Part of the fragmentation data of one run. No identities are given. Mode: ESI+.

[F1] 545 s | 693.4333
95.0884 5
215.1544 5
267.1224 15
281.1353 8
288.1586 6
306.1666 6
333.1717 6
334.1703 10
349.1749 6
563.3737 7
629.4006 7
630.4127 11
633.4478 7
689.4276 6
690.4367 18
691.4392 9
691.5060 6
693.4350 100

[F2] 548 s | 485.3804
107.0868 11
111.0812 10
137.1298 8
155.0648 8
177.1708 8
184.0792 9
203.9813 9
256.2413 8
281.1385 13
301.9101 8
303.2275 10
317.2456 11
335.3557 9
429.2967 11
458.3607 8
482.2556 13
483.3119 9
485.3832 100

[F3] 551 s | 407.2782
124.9998 14
146.1157 13
171.1139 15
176.9934 14
182.0874 15
183.0276 57
183.9604 19
184.0725 46
210.9933 14
220.9987 14
235.0206 13
264.2655 42
295.1524 100
296.1535 21
297.1520 17
341.3080 13
351.1875 13
407.2780 49

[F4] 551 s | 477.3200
95.0844 9
131.0871 16
141.0707 10
145.1034 10
158.0719 10
159.0845 33
198.1103 10
242.1159 13
253.0686 15
275.0819 10
291.0795 10
333.1169 10
351.2508 10
363.1764 17
365.1921 34
403.1989 23
475.4043 10
477.3209 100

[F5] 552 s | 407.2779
83.0851 9
93.0714 18
124.9987 11
149.0254 13
156.1408 10
182.0857 16
183.0273 59
184.0738 17
209.0027 10
237.1131 10
264.2696 15
273.2550 10
290.2575 9
295.1541 100
296.1576 22
297.1621 10
329.3469 14
407.2769 58

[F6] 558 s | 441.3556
107.0492 11
110.0610 17
134.0696 11
157.0438 10
167.0338 26
172.1295 10
182.0967 12
193.1005 11
211.0654 13
226.1435 10
237.1126 14
248.1755 13
278.2858 11
281.1549 14
328.1953 27
393.0364 12
439.3504 10
441.3574 100

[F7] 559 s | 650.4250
184.0752 16
211.2124 14
252.2722 14
264.2691 100
282.2831 23
284.1497 25
304.1530 16
326.1633 13
334.1635 19
344.1752 13
396.2752 19
456.2989 15
457.2867 13
478.2741 21
568.4199 27
590.4006 37
592.4025 21
650.4261 56

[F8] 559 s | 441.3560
96.0853 12
100.0259 16
105.0716 13
137.0600 11
147.1251 16
167.0371 15
173.0384 12
184.0737 11
185.0432 12
247.2371 12
270.2046 12
282.1125 15
284.1227 14
325.1256 11
326.3112 17
327.3167 13
328.1932 16
441.3550 100

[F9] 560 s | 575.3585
191.1114 15
195.0058 18
237.1893 17
239.2449 16
269.1078 19
343.2830 17
347.7206 16
350.1622 23
462.2844 40
462.9936 16
463.2343 100
515.3423 15
519.3609 18
531.3442 29
572.3855 33
573.4133 30
573.4837 22
575.3558 85

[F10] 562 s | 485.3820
111.0475 14
143.0846 11
151.0731 14
151.0902 12
181.0867 15
199.1018 14
223.1818 12
225.2057 14
243.1096 13
250.7908 16
256.2759 16
270.1879 15
326.2893 14
356.3242 12
384.3673 12
460.3812 13
466.3310 14
485.3813 100

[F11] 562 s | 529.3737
91.0535 13
122.0998 12
139.0734 30
144.0659 12
156.0712 11
161.0641 14
167.0713 18
179.0727 19
180.0796 12
185.0833 100
186.0875 13
209.1262 13
211.0590 20
222.1169 15
225.0774 13
267.1234 12
335.2216 15
527.3485 17

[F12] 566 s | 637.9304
87.0440 30
203.1308 25
206.1385 17
209.0831 21
241.1132 22
251.0923 17
264.2698 50
269.1035 19
332.1509 18
334.1682 25
352.1717 22
353.1824 21
381.2455 17
510.3131 20
602.5888 20
634.4133 24
635.3770 100
636.3987 68

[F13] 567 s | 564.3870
156.0673 19
212.1307 18
240.1242 18
258.1347 38
259.1373 18
264.2696 18
280.1154 22
350.1862 17
370.2583 54
391.2100 18
392.2396 52
393.2457 27
453.2570 21
454.2583 17
482.3824 100
504.3666 83
505.3686 19
564.3856 74

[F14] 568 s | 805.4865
184.0748 100
185.0762 9
383.1727 6
415.1732 32
416.1792 12
471.2396 38
472.2415 18
527.3019 26
528.2997 10
563.2256 16
581.2433 7
619.2892 14
620.2872 8
676.3506 8
731.4090 10
802.4681 6
803.6572 6
805.4816 11

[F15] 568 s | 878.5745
184.0705 21
415.1727 62
416.1861 25
433.1874 20
471.2363 61
527.2991 100
528.3062 16
563.2258 21
581.2422 45
582.2445 32
619.2900 20
620.3025 22
620.3412 22
637.3041 33
675.3538 32
693.3621 17
694.3608 24
749.4228 29

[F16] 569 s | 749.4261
81.0680 10
95.0861 9
135.1163 11
137.1294 11
184.0753 100
252.1048 11
308.2975 16
391.2917 11
415.1794 17
471.2459 11
527.2962 11
578.5715 12
605.5522 24
606.5491 24
606.7387 10
607.5601 19
746.4736 15
747.5294 11

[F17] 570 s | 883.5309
107.0865 19
116.0824 14
184.0723 13
209.1144 13
219.1727 13
283.0206 40
283.9968 14
286.1359 15
412.9547 13
415.1771 19
461.2489 13
477.2693 14
528.2933 28
576.3409 14
583.3677 18
694.3666 13
703.6531 13
883.5284 100

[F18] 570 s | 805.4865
104.1066 4
113.0991 4
131.0897 4
184.0751 100
185.0812 15
362.2064 4
365.1951 6
415.1768 9
416.1736 8
471.2371 22
527.2984 6
563.2220 6
581.2327 4
662.6110 4
749.4484 5
803.5076 7
803.6600 4
805.4917 9

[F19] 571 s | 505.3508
95.0844 13
109.1018 17
137.1415 15
160.0802 11
169.0892 12
200.2426 13
269.8650 11
275.1382 14
279.0887 25
282.2830 12
283.1553 14
349.2050 11
391.2090 19
393.2243 39
394.2258 12
411.2732 11
503.3277 32
505.3523 100

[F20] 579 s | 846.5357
184.0741 35
185.0894 7
367.1723 6
371.1756 6
407.1863 7
604.5397 5
621.3359 6
662.6231 7
784.4880 8
785.4947 7
786.5052 11
787.5104 7
788.5076 5
843.4676 6
843.5381 15
843.6609 7
844.5219 20
846.5366 100

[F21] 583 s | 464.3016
152.1208 14
190.0882 48
194.0446 34
222.0415 100
223.0395 16
226.1107 16
278.1058 67
279.1097 35
292.1668 15
308.0684 15
334.1674 33
334.3771 16
335.1663 20
351.1794 21
377.2955 26
390.2301 28
405.2908 36
419.3547 14

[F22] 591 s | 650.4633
228.1392 13
244.1367 12
252.2713 20
260.1655 62
264.2694 100
265.2756 26
281.1425 18
282.2837 20
292.1539 15
303.2113 11
310.1634 15
331.2087 14
426.2221 16
494.3464 13
538.3410 16
647.4224 31
648.4196 14
650.4608 44

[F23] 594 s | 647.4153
235.1375 28
260.1672 66
261.1748 19
262.1493 15
263.1278 15
264.2706 100
265.2742 25
281.1445 24
282.2844 23
284.2986 16
312.3258 17
538.3453 27
585.4036 15
587.3799 16
644.5337 17
645.4448 26
645.5582 16
647.4161 47

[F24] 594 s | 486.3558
107.0561 12
121.0655 12
149.0184 11
162.0785 13
175.1184 11
177.0916 13
209.0842 14
264.2584 12
265.0539 12
301.1510 12
321.1328 21
321.1776 12
366.3078 16
374.2310 64
374.2947 13
375.2429 18
484.4831 11
486.3598 100

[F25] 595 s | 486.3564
105.0681 11
111.0811 13
121.0719 12
123.1168 13
135.0836 15
167.0723 11
177.0860 11
209.0143 11
235.1638 12
321.1223 23
322.1325 12
351.3701 14
354.3311 13
371.3234 12
374.2314 42
374.2864 14
483.3673 13
486.3574 100

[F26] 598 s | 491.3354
106.0914 9
136.1214 9
139.0734 12
155.0128 10
192.0993 10
207.0676 10
237.1894 8
265.0643 11
265.2769 10
269.2514 9
291.2537 8
321.1273 12
339.1303 10
345.2342 9
379.2112 31
451.3102 8
475.4852 9
491.3360 100

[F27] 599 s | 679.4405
209.0893 14
239.0958 33
265.1121 10
313.1667 13
321.3185 10
338.3447 15
339.3493 10
423.2825 26
477.3223 54
525.3554 10
535.4814 13
567.3185 13
577.4651 14
617.4032 12
619.4218 14
677.4217 55
677.5104 11
679.4418 100

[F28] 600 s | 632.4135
99.0502 17
157.1250 16
172.0020 14
208.0014 14
242.2895 13
252.2680 17
258.0489 14
264.2682 33
269.1547 15
358.2256 14
423.2935 16
476.2835 13
488.9913 14
493.0393 18
520.2890 43
545.3630 23
629.4434 15
632.4129 100

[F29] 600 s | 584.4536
138.0590 28
156.0667 80
157.0738 22
184.0612 48
185.0462 19
193.0543 25
202.0743 62
212.1309 100
218.1566 19
240.1262 27
241.1275 23
258.1341 65
268.1895 30
296.1844 32
370.2634 23
427.3336 19
482.3835 19
500.4005 21

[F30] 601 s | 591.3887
193.0529 37
211.0618 44
212.0701 24
223.1319 16
262.2555 17
264.2669 23
286.1539 39
304.1582 19
309.3305 29
311.3214 21
322.1651 19
327.1581 17
480.2652 20
531.3704 21
545.3627 37
588.4186 29
589.4250 25
591.3890 100

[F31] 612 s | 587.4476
151.0429 18
167.0755 18
177.0908 100
185.0819 17
193.0520 28
193.1206 55
211.0627 100
213.0757 54
229.0698 16
269.1411 17
309.2077 25
335.2171 26
337.2403 26
391.2858 33
419.2416 17
475.2942 16
479.2648 34
531.3713 29

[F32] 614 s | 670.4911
208.1354 23
210.0749 18
250.1444 56
251.0927 78
264.2702 24
265.2706 21
293.1718 33
294.1343 100
308.1512 25
309.1533 24
326.1670 20
340.2112 20
341.2125 17
382.2254 37
421.2595 24
498.3381 26
610.4709 41
668.4990 41

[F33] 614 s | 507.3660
116.9926 8
127.1481 8
133.0864 6
142.0594 7
149.1371 6
175.0392 7
193.0536 11
195.1251 7
196.1260 6
211.0623 7
225.2358 7
283.1752 7
313.2678 6
393.2220 12
395.2416 17
396.2416 17
505.3446 20
507.3653 100

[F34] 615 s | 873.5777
210.1741 14
215.1397 13
286.1770 12
337.1380 15
421.1454 13
483.2628 22
512.2953 13
573.4492 12
690.6246 21
691.6368 13
791.5688 16
792.5741 19
813.5616 39
814.5578 19
868.7071 14
870.6245 16
870.7531 13
873.5756 100

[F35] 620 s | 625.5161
239.0573 27
252.2716 14
264.1281 24
264.2723 69
282.2810 18
343.0773 16
396.9919 14
399.1356 18
455.2045 32
457.1911 14
511.2562 20
512.2686 30
536.8063 14
540.0052 23
568.3333 20
622.0318 100
623.0349 37
623.3824 27

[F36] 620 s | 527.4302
133.0934 7
135.1146 10
153.1279 7
182.0943 7
220.1724 9
227.0865 6
233.2264 8
250.1810 7
262.1846 6
266.1910 9
360.9705 10
373.3837 8
381.9169 6
458.3054 6
524.3248 7
525.3139 6
525.4186 10
527.4283 100

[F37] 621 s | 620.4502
124.0916 23
161.1309 23
252.2699 38
264.2689 100
282.2810 33
393.9705 49
395.9686 25
413.9764 24
455.1998 51
456.2106 26
477.9924 34
511.2684 30
540.0051 69
558.0201 44
567.3193 34
604.5969 33
618.5934 35
620.4523 58

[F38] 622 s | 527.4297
123.0794 9
161.1333 10
165.0963 8
175.0867 9
185.0623 9
221.1555 10
256.0760 9
283.2625 13
284.2704 9
406.3458 9
415.2515 8
449.2519 9
464.9721 8
484.3371 10
486.3704 8
524.4520 8
525.2883 8
527.4269 100

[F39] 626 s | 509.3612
85.0317 12
196.1763 29
200.1189 12
225.0958 11
232.1377 11
246.2474 11
247.2404 11
254.2533 13
281.2953 11
321.2735 11
355.1813 12
363.2172 12
395.4762 12
397.2366 19
398.2442 11
429.3236 12
507.3733 20
509.3589 100

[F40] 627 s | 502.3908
164.0558 10
165.0886 10
181.1031 25
199.1280 10
260.1286 52
261.1335 11
278.1386 71
279.1418 16
292.2724 10
360.2040 10
372.2549 41
373.2599 18
390.2654 100
391.2722 21
457.2825 16
458.2754 12
499.3400 10
502.3907 31

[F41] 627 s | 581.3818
124.0871 11
154.1282 11
190.1299 11
192.1421 28
236.1295 13
264.1221 41
264.1774 10
264.2631 14
265.1203 16
282.2806 23
295.1135 10
299.3047 14
397.2322 15
441.2266 13
466.3061 10
469.2517 22
497.2759 11
581.3845 100

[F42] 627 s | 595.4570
105.0661 15
157.9996 16
190.1253 24
220.1369 20
221.1053 26
240.1941 15
262.1089 34
264.1251 86
264.2704 19
292.3064 23
310.3155 36
311.3135 31
313.2005 29
406.1864 37
518.3070 17
592.3842 16
593.4249 15
595.4521 100

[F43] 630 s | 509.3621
82.9458 6
133.0865 6
143.0873 7
208.8882 7
220.1075 6
236.2448 6
255.2529 6
256.2638 6
264.1872 6
274.2719 6
395.2353 6
397.2361 31
397.2861 6
398.2349 7
413.2916 6
462.2331 6
493.0879 6
509.3624 100

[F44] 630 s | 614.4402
169.0789 7
179.0386 7
207.1336 7
221.0458 10
238.0721 7
239.0565 11
240.9763 9
277.1458 8
317.1185 8
352.2029 8
352.3244 9
381.3266 7
406.7989 8
428.4120 8
494.5809 8
502.3180 24
503.3233 7
614.4408 100

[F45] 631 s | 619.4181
121.1005 7
198.1470 7
262.2607 7
264.2691 20
455.9890 9
475.9993 8
477.9849 13
504.3053 9
507.2969 19
509.2973 7
540.0123 29
559.5221 11
561.4195 7
616.4525 12
616.5764 9
617.4576 9
617.5158 11
619.4212 100

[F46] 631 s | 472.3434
120.0845 23
129.0726 30
131.0875 16
157.1055 24
158.0976 14
166.0940 16
184.0770 18
283.2659 15
286.2177 16
314.2179 23
332.2227 100
332.3015 15
333.2291 46
342.2015 25
343.2069 20
360.2171 84
361.2198 52
472.3381 16

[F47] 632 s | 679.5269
264.2723 14
279.1361 28
280.1386 16
353.2139 21
391.2596 100
392.2640 52
409.2719 22
437.3411 17
465.3377 28
466.3378 39
483.3446 27
509.2835 12
521.3894 15
522.3977 17
567.3979 12
621.4150 15
677.4052 36
679.5311 15

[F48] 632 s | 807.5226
114.0953 11
184.0733 22
321.2808 13
332.1848 15
362.1610 15
365.1748 11
373.2107 11
388.2535 11
391.2670 15
551.3688 20
693.4581 10
695.3963 12
705.5373 15
706.5555 12
747.5073 14
804.5494 10
805.5103 38
807.5260 100

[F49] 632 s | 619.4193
264.2720 15
282.2757 9
377.1583 8
395.1729 8
455.9904 8
475.9898 8
477.9936 7
507.2969 38
507.3454 7
508.2995 10
510.3125 9
540.0088 29
558.0124 9
560.4296 8
573.3614 8
574.3612 8
616.4533 14
619.4178 100

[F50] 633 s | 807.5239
184.0752 13
222.0878 9
265.1089 10
311.1150 19
313.1169 8
336.1500 10
345.1643 9
362.1651 10
461.2805 8
477.3099 10
546.2846 9
689.6330 10
705.5367 25
711.6088 21
747.5042 11
803.5536 12
805.5107 38
807.5205 100

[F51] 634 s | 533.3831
150.9685 6
211.1376 5
220.1704 6
228.2354 5
231.1697 4
267.2364 6
281.2956 17
282.2804 100
283.2861 6
291.1149 6
299.1880 4
299.3077 15
309.1339 5
376.2946 5
378.3050 12
421.2648 6
474.3615 5
533.3840 16

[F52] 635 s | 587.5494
99.1175 12
197.0851 15
210.0793 15
212.0923 16
221.1527 12
267.1567 13
279.2334 16
314.2294 12
419.2045 14
425.4137 13
454.8563 13
490.3197 12
531.2341 14
557.1870 13
562.5631 13
584.5972 12
585.4705 79
587.5510 100

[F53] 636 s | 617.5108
99.9962 43
131.0693 40
251.1629 39
264.2846 39
283.1053 41
321.1845 40
348.2512 44
427.3182 44
465.2423 42
507.2930 84
538.4584 46
540.0031 100
558.0095 62
560.4296 57
573.3621 49
614.4366 62
615.4518 51
617.5121 58

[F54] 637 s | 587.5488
93.0716 12
109.1040 10
153.0984 9
157.1064 11
177.0943 8
192.1353 8
221.1557 8
277.1435 8
318.3020 9
419.2855 12
435.6717 11
459.3277 13
480.3093 14
563.3510 9
575.7325 10
585.4713 62
585.7299 9
587.5496 100

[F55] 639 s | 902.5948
176.1087 8
324.1501 8
370.1943 9
395.1794 7
406.1863 10
443.3849 7
462.2881 7
465.2204 8
592.4158 8
614.3684 7
738.5553 12
784.4937 8
839.5525 8
842.5752 8
900.5800 28
900.6583 8
900.7448 9
902.5984 100

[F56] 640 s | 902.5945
88.0475 7
186.9922 8
307.1406 8
369.1615 8
406.1883 13
407.1832 7
422.2411 7
463.2596 8
563.2236 10
581.3536 8
729.4012 8
738.5533 17
739.5493 8
821.5382 7
845.5690 8
899.5934 13
900.5869 25
902.5956 100

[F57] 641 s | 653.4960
132.1047 11
181.2023 11
223.1854 11
249.0820 11
251.1002 10
264.2693 65
264.3038 12
265.2739 22
266.2798 10
282.2830 14
285.2972 10
348.2182 10
352.3702 14
391.2071 11
503.3063 12
650.4565 12
651.4612 14
653.5012 100

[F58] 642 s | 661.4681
260.1267 19
262.1494 13
278.1406 21
324.1472 14
334.2027 20
380.2109 18
396.2526 13
440.2308 24
478.2756 14
492.3355 34
508.3640 20
549.3430 17
551.3691 14
552.3547 100
553.3630 28
554.3524 19
659.4534 36
661.4681 37

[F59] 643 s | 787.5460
53.9288 10
125.0879 11
163.1127 9
184.0729 23
264.2760 11
277.1566 14
288.1953 9
295.1154 13
305.1486 18
415.1758 12
416.1822 9
417.2007 9
563.2278 13
687.6118 9
688.6301 14
705.5533 9
727.5273 14
787.5453 100

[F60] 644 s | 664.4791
232.1323 11
260.1301 10
264.2720 18
278.1400 7
334.2050 5
390.2684 6
440.2284 15
492.3303 7
493.3281 5
523.4708 5
550.3745 22
551.3738 13
552.3512 33
553.3555 15
661.4697 8
662.4990 100
662.6176 7
664.4799 57

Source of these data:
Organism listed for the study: Homo sapiens
Instrument: maXis
Preparation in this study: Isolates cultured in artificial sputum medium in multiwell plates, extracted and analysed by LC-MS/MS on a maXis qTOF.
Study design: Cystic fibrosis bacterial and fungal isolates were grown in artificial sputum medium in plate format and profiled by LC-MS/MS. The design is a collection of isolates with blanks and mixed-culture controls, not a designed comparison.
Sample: material: culture; medium: artificial sputum medium
Project: CF Strains ASM Media
Repository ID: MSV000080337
